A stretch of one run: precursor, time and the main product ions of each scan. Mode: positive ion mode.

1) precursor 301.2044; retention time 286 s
  131.0610/100
  117.0441/74
  301.2040/65
  145.0782/64
  157.0790/50
  159.0946/47
  129.0446/46
  173.1124/44
  91.0248/37
  133.0766/35
  143.0622/33
  171.0955/31
  105.0415/30
  93.0404/24
  119.0591/24
  185.1121/23
  95.0563/19
  241.1793/17

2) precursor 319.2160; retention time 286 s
  131.0607/100
  105.0428/85
  145.0777/79
  143.0640/67
  133.0766/65
  119.0589/62
  157.0794/53
  91.0245/53
  117.0425/52
  93.0421/51
  129.0444/49
  107.0584/45
  149.0741/43
  121.0391/40
  95.0202/38
  171.0968/38
  173.1123/38
  79.0232/35

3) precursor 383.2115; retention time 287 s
  383.2114/100
  381.1934/8
  241.0654/6
  150.9871/4
  211.0535/4
  269.0588/4
  339.1579/3
  172.9970/3
  107.0571/3
  219.0420/3
  221.0322/3
  291.0554/3
  323.1638/3

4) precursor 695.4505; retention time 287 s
  359.2108/100
  360.2163/29
  393.1866/21
  375.1725/16
  381.1917/10
  269.0553/9
  357.1675/7
  376.1812/7
  383.2130/7
  253.0628/7
  235.0482/6
  221.0309/5
  361.2205/5
  279.0816/5
  239.0451/5
  251.0408/4

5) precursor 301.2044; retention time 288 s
  131.0605/100
  117.0434/79
  145.0782/76
  105.0425/63
  173.1118/63
  119.0598/58
  91.0243/50
  133.0772/49
  301.2047/45
  159.0940/42
  129.0445/36
  143.0621/36
  93.0418/35
  157.0780/35
  169.0818/32
  185.1134/31
  171.0970/31
  79.0227/22

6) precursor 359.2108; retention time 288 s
  359.2101/100
  339.1527/14
  93.0414/9
  91.0255/8
  357.1950/7
  357.1630/7
  235.0781/5
  79.0238/5
  129.0473/4
  175.0885/4
  169.0791/4
  171.0151/4
  133.0767/4
  287.0819/4
  145.0818/4
  183.0978/4
  321.1418/4
  117.0417/3

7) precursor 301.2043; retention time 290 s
  131.0609/100
  145.0775/61
  129.0444/56
  143.0617/54
  157.0779/46
  117.0446/45
  119.0594/42
  301.2031/34
  91.0252/33
  105.0429/30
  159.0934/29
  142.0542/27
  171.0975/26
  173.1107/25
  155.0631/24
  187.1290/22
  141.0459/20
  181.0803/20

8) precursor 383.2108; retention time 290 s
  383.2104/100
  381.1953/15
  227.0522/14
  117.9703/8
  241.0631/8
  119.0592/7
  105.0414/7
  117.0444/7
  157.0822/7
  165.0009/6
  185.1152/6
  242.0677/6
  215.0430/6
  311.1076/6
  229.1469/5
  237.0358/5
  173.0361/5
  275.0732/5

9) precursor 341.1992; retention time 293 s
  324.2220/100
  131.0611/43
  119.0599/36
  120.0551/30
  134.0719/30
  133.0754/28
  93.0421/28
  192.0820/27
  143.0626/27
  91.0240/26
  117.0439/25
  174.0710/23
  146.0756/23
  296.2341/22
  164.0829/22
  183.0987/21
  107.0591/20
  171.0951/20

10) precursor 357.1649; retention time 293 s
  339.1529/100
  357.1647/52
  340.1565/11
  205.0345/9
  241.0621/8
  287.0823/6
  305.0901/6
  223.0445/5
  97.9400/5
  128.9617/5
  225.0617/4
  183.0135/4
  131.0602/4

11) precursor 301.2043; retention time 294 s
  131.0609/100
  145.0777/85
  117.0432/80
  161.1101/67
  159.0944/64
  173.1120/55
  301.2039/50
  105.0426/47
  119.0598/46
  133.0761/42
  91.0247/40
  129.0450/36
  143.0616/33
  181.0811/29
  169.0807/29
  157.0789/29
  155.0628/27
  147.0938/27

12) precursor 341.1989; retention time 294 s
  146.0738/100
  296.2214/96
  120.0554/82
  341.2018/80
  192.0830/79
  324.2220/77
  93.0414/72
  162.0677/67
  325.2231/66
  339.1791/64
  134.0704/63
  133.0747/62
  157.0814/57
  145.0772/54
  131.0620/53
  91.0257/52
  81.0394/52
  143.0636/51

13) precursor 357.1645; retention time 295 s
  339.1519/100
  357.1663/42
  340.1584/34
  225.0611/14
  183.0120/14
  228.0554/14
  191.0193/10
  287.0854/10
  231.0490/9
  131.0628/9
  254.0687/9
  205.0348/9
  263.0807/9
  269.0670/9
  265.0640/8
  237.0709/8
  107.0604/8
  221.0326/8

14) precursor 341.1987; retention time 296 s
  117.0443/100
  91.0248/81
  173.1117/70
  134.0730/65
  145.0774/64
  175.1180/55
  146.0755/50
  133.0762/48
  131.0619/45
  339.1790/42
  341.1946/40
  143.0636/39
  93.0412/38
  155.0626/38
  105.0422/38
  157.0793/38
  301.2045/36
  324.2155/36

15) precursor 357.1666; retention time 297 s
  339.1533/100
  357.1649/50
  340.1561/22
  249.0672/11
  165.0004/8
  110.9486/8
  267.0742/7
  247.0459/7
  97.9385/6
  223.0493/6
  183.0145/6
  201.0259/5
  265.0647/4

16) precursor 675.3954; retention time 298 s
  357.1649/100
  339.1536/73
  375.1761/22
  358.1684/21
  340.1576/17
  376.1781/6
  341.1990/4

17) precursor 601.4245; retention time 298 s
  601.4249/100
  133.0763/66
  145.0784/60
  301.2035/56
  119.0593/53
  147.0943/53
  171.0950/46
  105.0424/40
  159.0946/39
  161.1103/38
  131.0608/35
  185.1131/33
  173.1124/31
  135.0922/29
  149.1097/28
  107.0589/28
  143.0622/27
  183.0969/26

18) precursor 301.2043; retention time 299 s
  131.0609/100
  117.0440/74
  145.0780/71
  105.0426/63
  159.0949/60
  91.0250/58
  119.0598/55
  133.0766/46
  173.1113/43
  301.2040/41
  143.0620/32
  93.0408/28
  171.0960/27
  129.0443/27
  147.0931/26
  107.0585/25
  157.0792/24
  185.1135/24

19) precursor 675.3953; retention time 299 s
  357.1649/100
  339.1540/87
  375.1766/20
  358.1666/19
  340.1579/17
  359.1801/14
  341.1669/10
  376.1819/6
  371.2043/5
  377.1908/4

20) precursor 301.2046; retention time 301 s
  131.0608/100
  117.0435/72
  105.0421/60
  145.0772/60
  119.0592/55
  93.0408/55
  133.0766/54
  91.0251/47
  143.0619/47
  129.0443/44
  159.0954/44
  161.1106/31
  173.1108/31
  171.0958/27
  157.0794/26
  155.0635/25
  141.0450/20
  121.0758/20

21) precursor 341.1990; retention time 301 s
  119.0602/100
  134.0730/84
  160.0979/61
  161.1083/60
  172.0948/57
  173.1110/56
  171.0939/56
  324.2206/52
  175.1138/51
  157.0789/49
  147.0932/48
  131.0629/47
  143.0643/45
  118.0486/45
  183.0980/44
  122.0696/42
  141.0458/42
  149.1143/41

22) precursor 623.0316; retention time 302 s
  623.0317/100
  540.0041/85
  477.9852/33
  558.0148/29
  393.9631/20
  475.9897/19
  455.9831/17
  415.9651/12
  413.9701/11
  331.9434/10
  541.0082/10
  351.9511/9
  289.9321/6
  457.9794/6
  353.9452/4
  291.9263/4
  373.9577/4

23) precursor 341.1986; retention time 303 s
  341.1953/100
  131.0587/32
  339.1859/31
  134.0706/25
  133.0740/24
  323.1861/24
  91.0242/21
  175.1121/18
  117.0424/17
  79.0238/16
  98.0666/15
  174.1067/15
  107.0585/15
  304.1020/14
  268.1979/14
  302.2047/14
  162.1118/13
  273.1718/13

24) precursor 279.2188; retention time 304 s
  95.0570/100
  81.0395/87
  109.0738/46
  67.0219/32
  93.0403/22
  79.0237/20
  121.0759/16
  131.0591/11
  149.1103/11
  107.0588/11
  173.1114/11
  123.0908/10
  119.0593/7
  91.0254/7
  135.0924/7
  147.0961/7
  159.0947/6
  133.0776/6

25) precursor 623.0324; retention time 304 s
  623.0318/100
  540.0036/78
  477.9856/29
  558.0147/23
  475.9884/16
  455.9815/15
  393.9630/15
  415.9662/9
  413.9723/9
  331.9434/9
  541.0104/6
  289.9304/6
  351.9491/6
  457.9796/5

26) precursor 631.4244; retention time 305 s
  335.1786/100
  353.1907/77
  317.1688/29
  336.1841/21
  354.1955/21
  318.1707/6

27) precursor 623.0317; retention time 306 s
  623.0318/100
  540.0038/83
  477.9854/31
  558.0145/28
  475.9907/18
  455.9817/15
  393.9635/14
  331.9458/10
  413.9681/10
  541.0046/10
  415.9660/9
  351.9502/7
  457.9786/6
  289.9311/5
  353.9471/4
  478.9867/4
  395.9600/4

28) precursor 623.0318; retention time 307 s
  623.0318/100
  540.0034/82
  477.9855/30
  558.0156/28
  475.9897/20
  393.9633/17
  455.9830/15
  415.9659/11
  413.9699/10
  331.9437/9
  541.0064/8
  351.9511/7
  289.9308/7
  457.9781/5
  478.9806/5
  353.9454/4
  290.9147/4

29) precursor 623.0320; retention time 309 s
  623.0317/100
  540.0041/87
  477.9855/32
  558.0164/28
  393.9625/20
  475.9907/18
  455.9822/16
  415.9656/13
  413.9698/12
  331.9428/11
  541.0063/10
  351.9511/7
  289.9308/6
  457.9774/6
  395.9595/5
  269.9236/4
  353.9456/4
  559.0189/4

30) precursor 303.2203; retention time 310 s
  145.0779/100
  131.0611/97
  117.0434/77
  91.0249/72
  105.0422/63
  119.0596/61
  133.0772/50
  93.0408/37
  159.0943/36
  143.0622/35
  303.2195/34
  129.0448/32
  161.0739/32
  169.0810/28
  243.1955/28
  121.0753/28
  161.1109/27
  141.0461/25

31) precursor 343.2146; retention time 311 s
  326.2379/100
  192.0825/74
  298.2428/72
  174.0706/42
  284.2241/38
  91.0231/33
  120.0547/27
  343.2123/23
  131.0581/22
  146.0750/22
  145.0783/20
  325.2021/19
  119.0600/19
  148.0880/18
  299.2466/18
  143.0598/18
  303.2204/16
  134.0736/16

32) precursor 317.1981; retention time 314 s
  317.1975/100
  131.0613/52
  105.0422/47
  91.0248/38
  107.0582/38
  143.0621/37
  119.0597/37
  117.0429/36
  161.0736/31
  133.0779/30
  159.0960/29
  93.0407/28
  145.0779/26
  121.0757/23
  129.0444/22
  157.0784/22
  173.1121/19
  95.0560/17

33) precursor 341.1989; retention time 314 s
  339.1797/100
  341.1944/29
  321.2306/19
  287.1175/14
  121.0765/10
  105.0423/8
  243.0841/8
  106.0448/7
  117.0472/6
  131.0571/6
  185.1121/6
  135.0565/6
  333.1576/6
  91.0270/6
  187.1325/5
  129.0442/5
  235.0760/5
  161.1069/5

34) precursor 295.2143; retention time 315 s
  179.1228/100
  151.0889/78
  93.0412/66
  135.0925/53
  95.0567/46
  107.0578/40
  91.0253/37
  161.1106/36
  163.0902/36
  109.0749/35
  105.0419/31
  119.0595/31
  79.0234/28
  81.0393/27
  133.0762/25
  121.0759/23
  97.0358/23
  147.0944/18

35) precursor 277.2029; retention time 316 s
  93.0411/100
  121.0751/63
  79.0234/54
  107.0580/41
  91.0242/39
  95.0579/38
  135.0935/33
  105.0425/30
  81.0389/29
  133.0769/29
  119.0594/24
  151.0908/20
  277.2030/18
  95.0204/16
  179.1219/16
  147.0949/15
  161.1101/14
  131.0625/14

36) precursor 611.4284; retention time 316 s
  317.1977/100
  318.2016/21
  339.1808/12
  287.1191/6
  363.1816/4

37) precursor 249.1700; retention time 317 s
  135.0926/100
  93.0408/84
  121.0755/73
  107.0580/72
  79.0232/58
  91.0253/53
  105.0416/49
  81.0392/38
  119.0593/37
  133.0759/35
  131.0608/23
  67.0224/20
  95.0579/19
  249.1691/19
  149.0761/16
  147.0945/14
  149.1102/14
  124.0617/13

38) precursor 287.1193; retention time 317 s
  287.1204/100
  97.9392/17
  185.0288/14
  203.0400/12
  104.9736/10
  110.9495/9
  187.0107/9
  197.0312/9
  150.9827/8
  118.9921/8
  180.0236/8
  179.0164/8
  137.0056/7
  146.9729/6
  225.0607/6
  130.9771/6
  237.0612/6
  155.0150/5

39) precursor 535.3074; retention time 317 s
  287.1190/100
  305.1315/66
  306.1366/19
  288.1227/16
  289.1233/9
  333.1674/5
  339.1749/4

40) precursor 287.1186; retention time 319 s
  287.1190/100
  150.9842/12
  97.9384/12
  104.9740/11
  179.0213/9
  171.0164/9
  137.0045/8
  145.0071/8
  197.0339/8
  151.0229/7
  192.0302/7
  181.0343/7
  219.0517/6
  110.9508/6
  211.0370/6
  122.9887/6
  267.1219/5
  206.9113/5

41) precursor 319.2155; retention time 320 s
  151.0891/100
  117.0438/64
  143.0624/57
  131.0607/49
  129.0450/46
  119.0602/46
  105.0420/43
  91.0253/39
  169.0801/38
  145.0782/35
  93.0408/24
  155.0652/23
  185.1132/23
  157.0785/23
  159.0941/22
  217.1424/21
  133.0767/21
  179.1233/20

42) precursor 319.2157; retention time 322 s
  151.0893/100
  117.0434/48
  131.0605/47
  169.0809/46
  129.0452/43
  143.0620/41
  145.0789/40
  105.0433/40
  91.0249/35
  159.0948/29
  161.0744/28
  147.0561/27
  217.1427/26
  187.0925/25
  141.0458/24
  93.0430/24
  135.0554/23
  161.1102/23

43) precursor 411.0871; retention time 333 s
  411.0858/100
  351.1771/4
  232.9496/4
  290.9246/4
  252.8462/4

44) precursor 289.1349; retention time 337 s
  289.1357/100
  110.9472/17
  128.9626/9
  146.9736/8
  187.0103/7
  137.0014/7
  255.0787/6
  169.0322/6
  203.0333/5
  155.0168/5
  118.9908/5
  147.0247/5
  97.9394/5
  104.9730/5
  167.0187/5
  279.1133/4
  152.9970/4
  219.0583/4

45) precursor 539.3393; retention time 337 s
  307.1461/100
  289.1342/66
  308.1514/17
  290.1385/13
  325.1588/6

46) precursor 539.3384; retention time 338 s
  307.1462/100
  289.1351/71
  308.1498/15
  290.1396/11
  325.1586/7

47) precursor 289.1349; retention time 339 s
  289.1354/100
  122.9858/12
  104.9733/11
  165.0377/11
  118.9923/11
  137.0027/10
  97.9404/10
  110.9500/9
  115.9519/9
  231.0737/8
  156.9997/7
  203.0430/7
  171.0137/7
  185.0258/7
  219.0555/6
  128.9628/6
  227.0442/6
  217.0559/6

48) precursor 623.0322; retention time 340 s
  623.0314/100
  540.0040/91
  477.9856/33
  558.0152/27
  475.9883/19
  393.9626/18
  455.9825/15
  415.9665/12
  413.9696/11
  541.0042/10
  331.9431/8
  289.9307/7
  351.9504/6
  457.9778/5
  353.9459/5
  290.9154/5
  287.9344/4

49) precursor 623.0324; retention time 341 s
  623.0321/100
  540.0043/87
  477.9848/32
  558.0151/29
  455.9827/20
  475.9886/20
  393.9632/19
  415.9665/14
  413.9706/13
  541.0056/12
  331.9443/10
  351.9510/7
  289.9292/6
  478.9875/6
  395.9593/5
  269.9229/4
  457.9783/4
  287.9354/4

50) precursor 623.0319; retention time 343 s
  623.0319/100
  540.0040/89
  477.9852/31
  558.0153/26
  393.9641/19
  475.9894/19
  455.9836/17
  415.9663/12
  413.9698/11
  331.9441/10
  541.0078/9
  351.9500/7
  289.9303/6
  457.9774/5
  478.9818/4
  353.9471/4
  373.9550/4
  333.9391/4

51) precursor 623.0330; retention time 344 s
  623.0309/100
  540.0031/92
  477.9855/34
  558.0153/28
  475.9892/20
  393.9629/19
  455.9821/17
  415.9669/15
  331.9441/12
  413.9700/12
  541.0083/9
  351.9512/7
  289.9311/7
  457.9774/6
  269.9236/5
  353.9453/5
  395.9619/4
  478.9821/4

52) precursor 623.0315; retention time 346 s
  623.0312/100
  540.0037/82
  477.9861/29
  558.0149/23
  475.9893/17
  393.9629/16
  455.9810/15
  415.9641/11
  413.9698/11
  541.0048/9
  331.9435/8
  351.9502/8
  289.9298/6
  373.9565/4
  457.9772/4
  269.9246/4
  291.9263/4

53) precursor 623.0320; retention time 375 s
  623.0314/100
  540.0036/88
  477.9859/36
  558.0125/26
  475.9907/20
  455.9822/19
  393.9633/18
  415.9652/12
  541.0067/11
  331.9438/11
  413.9714/11
  351.9512/6
  289.9321/6
  457.9780/5
  373.9552/4
  395.9579/4
  478.9806/4
  291.9255/4

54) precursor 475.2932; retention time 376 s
  251.0304/100
  363.1629/71
  307.0977/58
  364.1693/20
  252.0325/14
  308.0991/13
  419.2368/7
  365.1598/6
  200.9329/5
  134.9770/5

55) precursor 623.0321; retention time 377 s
  623.0323/100
  540.0034/79
  477.9844/30
  558.0155/27
  475.9901/17
  393.9633/17
  455.9822/16
  413.9702/11
  331.9435/10
  415.9654/10
  541.0080/9
  289.9316/6
  351.9507/6
  457.9791/4
  559.0184/4

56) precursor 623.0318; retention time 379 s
  623.0315/100
  540.0037/86
  477.9855/35
  558.0153/29
  475.9893/18
  393.9638/17
  455.9803/17
  413.9694/13
  415.9663/12
  541.0071/11
  331.9429/10
  351.9498/10
  289.9315/5
  457.9798/5
  269.9231/5
  373.9583/5
  291.9278/4
  478.9808/4

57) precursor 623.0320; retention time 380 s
  623.0317/100
  540.0029/85
  477.9855/30
  558.0145/27
  475.9898/19
  455.9818/18
  393.9614/17
  413.9698/13
  415.9650/11
  541.0046/10
  331.9432/8
  351.9509/7
  457.9794/6
  289.9310/5
  269.9237/5
  478.9837/5
  373.9561/5
  290.9158/4

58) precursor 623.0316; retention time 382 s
  623.0313/100
  540.0042/82
  477.9855/36
  558.0134/26
  393.9629/19
  455.9812/17
  475.9885/16
  415.9660/12
  413.9699/10
  331.9441/8
  541.0051/8
  351.9502/6
  457.9785/5
  289.9294/5
  353.9472/5
  395.9607/4
  373.9554/4

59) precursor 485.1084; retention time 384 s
  485.1084/100
  284.8729/2
  220.9145/2
  90.9475/2

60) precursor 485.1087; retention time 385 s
  485.1081/100
  301.0456/1
  167.0112/1

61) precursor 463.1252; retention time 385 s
  299.0491/100
  225.0267/78
  223.0475/55
  300.0497/29
  281.0374/28
  207.0139/24
  226.0267/21
  284.9993/14
  301.0482/12
  283.0290/11
  149.0227/10
  355.0612/9
  224.0479/8
  282.0379/8
  266.9864/8
  167.0337/7
  285.9975/6
  227.0252/6

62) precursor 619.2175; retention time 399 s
  540.0035/100
  477.9843/36
  558.0149/31
  393.9639/22
  475.9904/20
  455.9834/16
  415.9648/14
  413.9713/12
  351.9518/10
  331.9449/10
  541.0050/7
  457.9781/6
  534.2236/6
  289.9313/6
  349.9548/6
  291.9256/5
  269.9226/5
  287.9314/4

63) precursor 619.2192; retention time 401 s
  540.0044/100
  558.0144/36
  477.9858/36
  475.9893/22
  393.9630/22
  455.9819/18
  415.9640/17
  331.9437/12
  413.9707/11
  534.2228/9
  541.0082/9
  351.9500/8
  474.2375/7
  457.9810/6
  289.9301/6
  391.9679/5
  349.9565/4
  478.9862/4

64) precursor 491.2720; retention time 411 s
  491.2721/100
  447.2800/21
  448.2822/9
  220.9163/8
  128.9266/8
  62.9507/6
  90.9480/6
  288.9020/5
  226.9366/5
  363.1443/5

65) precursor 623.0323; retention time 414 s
  623.0314/100
  540.0026/78
  477.9856/30
  558.0129/24
  393.9635/20
  475.9897/15
  455.9820/13
  415.9663/11
  413.9708/10
  541.0058/9
  331.9440/8
  351.9503/6
  289.9302/6
  457.9767/5
  559.0160/3

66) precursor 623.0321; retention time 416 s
  623.0318/100
  540.0033/78
  477.9856/32
  558.0144/23
  455.9815/18
  475.9882/17
  393.9631/17
  413.9689/13
  415.9653/13
  541.0046/11
  331.9451/9
  351.9515/8
  457.9793/6
  289.9304/6
  395.9589/4
  333.9396/4

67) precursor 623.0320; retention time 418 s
  623.0309/100
  540.0040/88
  477.9834/33
  558.0154/27
  475.9892/20
  393.9634/19
  455.9821/15
  415.9659/12
  413.9699/11
  331.9427/11
  541.0070/8
  351.9500/8
  289.9303/6
  373.9557/5
  457.9770/5
  290.9146/4
  478.9864/4
  125.9669/4

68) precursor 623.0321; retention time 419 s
  623.0316/100
  540.0036/81
  477.9840/29
  558.0140/25
  475.9897/17
  393.9629/16
  455.9833/14
  415.9671/11
  413.9702/11
  541.0049/9
  331.9436/8
  289.9307/7
  351.9525/6
  353.9471/5
  457.9786/5
  478.9829/4

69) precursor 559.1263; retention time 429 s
  559.1282/100
  158.9457/1
  301.0468/1
  128.9276/1

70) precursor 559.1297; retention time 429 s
  559.1297/100
  184.8685/1
  158.9424/1
  224.0479/1

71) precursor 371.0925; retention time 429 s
  284.9978/100
  266.9846/65
  299.0517/45
  268.9654/26
  285.9983/19
  300.0502/15
  283.0161/12
  184.8655/12
  149.0238/12
  267.9858/12
  281.0368/11
  167.0320/11
  303.0092/11
  73.0141/11
  355.0615/11
  250.9544/9
  286.9974/7
  91.0274/7

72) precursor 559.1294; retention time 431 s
  559.1294/100
  357.0600/1
  223.0461/1
  128.9327/1

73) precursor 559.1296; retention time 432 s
  559.1276/100
  200.9330/3
  128.9286/3
  158.9444/2
  226.9396/2
  354.8334/2
  223.0460/2
  242.8291/2

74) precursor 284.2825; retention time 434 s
  284.2823/100
  240.2523/10
  102.0640/6
  116.0787/5
  88.0471/4
  200.1816/4
  164.9990/3
  240.1119/3
  241.2602/3

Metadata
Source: Cyanobacteria
Instrument: maXis
Study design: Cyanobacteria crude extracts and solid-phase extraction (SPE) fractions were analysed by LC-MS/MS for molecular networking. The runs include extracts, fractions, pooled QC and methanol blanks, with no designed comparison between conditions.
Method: C18 reversed phase, ESI, maXis Q-TOF
Data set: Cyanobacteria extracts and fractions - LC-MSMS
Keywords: Cyanobacteria
